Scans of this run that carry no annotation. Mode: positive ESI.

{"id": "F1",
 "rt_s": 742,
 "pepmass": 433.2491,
 "mz_array": [263.0614,268.9968,345.0624,187.0015,104.9949,262.9786],
 "intensity_array": [100,84,81,49,21,8]}

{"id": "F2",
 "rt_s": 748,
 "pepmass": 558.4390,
 "mz_array": [558.4357,88.1148,373.2409],
 "intensity_array": [100,6,4]}

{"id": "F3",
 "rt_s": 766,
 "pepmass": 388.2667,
 "mz_array": [371.2301,371.3170,328.0752,328.0038,102.1264,133.0870,129.0595,88.1130,147.0627,129.0523,89.0615],
 "intensity_array": [100,85,28,14,13,12,9,7,6,6,2]}

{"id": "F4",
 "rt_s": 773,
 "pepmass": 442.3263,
 "mz_array": [88.1122,102.1273,269.0638],
 "intensity_array": [100,89,41]}

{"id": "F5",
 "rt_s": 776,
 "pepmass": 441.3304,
 "mz_array": [441.3349,381.0893,380.9618,59.0637,261.0196,261.0315,88.1144,321.0447],
 "intensity_array": [100,14,7,7,4,4,2,2]}

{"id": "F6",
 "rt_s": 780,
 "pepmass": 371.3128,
 "mz_array": [129.0560,59.0645,88.1152],
 "intensity_array": [100,93,77]}

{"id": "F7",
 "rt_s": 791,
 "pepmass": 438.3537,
 "mz_array": [438.3570,88.1142,100.1137,102.1293],
 "intensity_array": [100,10,7,2]}

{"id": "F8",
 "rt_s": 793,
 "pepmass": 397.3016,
 "mz_array": [336.9705,339.1570,276.9454,337.1019,258.9378,128.9524,318.9616,155.0321,337.0386,337.1630,59.0639,296.1891,173.0450,308.9586,88.1129,276.8932,232.9546,216.8951,276.9572,102.1291,227.0225,88.1223],
 "intensity_array": [100,41,34,33,26,20,16,12,11,11,10,10,10,8,8,7,7,7,5,5,4,4]}

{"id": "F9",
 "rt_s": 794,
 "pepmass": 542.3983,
 "mz_array": [507.3375,225.0045,507.3179,88.1160,495.2990,525.3823,116.1496,525.4260,457.2157,102.1299,222.9798,525.1801,374.9644],
 "intensity_array": [100,48,45,30,30,25,20,18,17,14,12,6,5]}

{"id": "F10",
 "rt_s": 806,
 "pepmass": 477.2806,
 "mz_array": [477.2779,458.8647,356.9321,254.8898,390.9849,263.0266,390.9198,88.1153,416.9149,398.9575,358.9524,269.0375,261.0286,432.9821,416.9568,416.9740,318.9289,268.9979,221.0786,398.9031,356.9576,105.0286],
 "intensity_array": [100,10,7,7,6,6,5,5,5,5,4,4,4,4,4,4,3,3,3,2,2,1]}

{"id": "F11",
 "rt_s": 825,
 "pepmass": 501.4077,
 "mz_array": [413.2531,88.1117],
 "intensity_array": [100,69]}

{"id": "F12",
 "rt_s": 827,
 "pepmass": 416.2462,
 "mz_array": [88.1132,399.3391,371.2262,399.2106],
 "intensity_array": [100,11,8,8]}

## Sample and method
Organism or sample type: Rattus norvegicus
Sample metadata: treatment: 10 minutes exercise; strain: high capacity runner (HCR); method: positive mode; material: isolated skeletal muscle mitochondria (gastrocnemius)
Project: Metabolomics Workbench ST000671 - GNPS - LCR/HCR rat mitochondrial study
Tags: Metabolomics Workbench, ST000671, MS analysis
Accession: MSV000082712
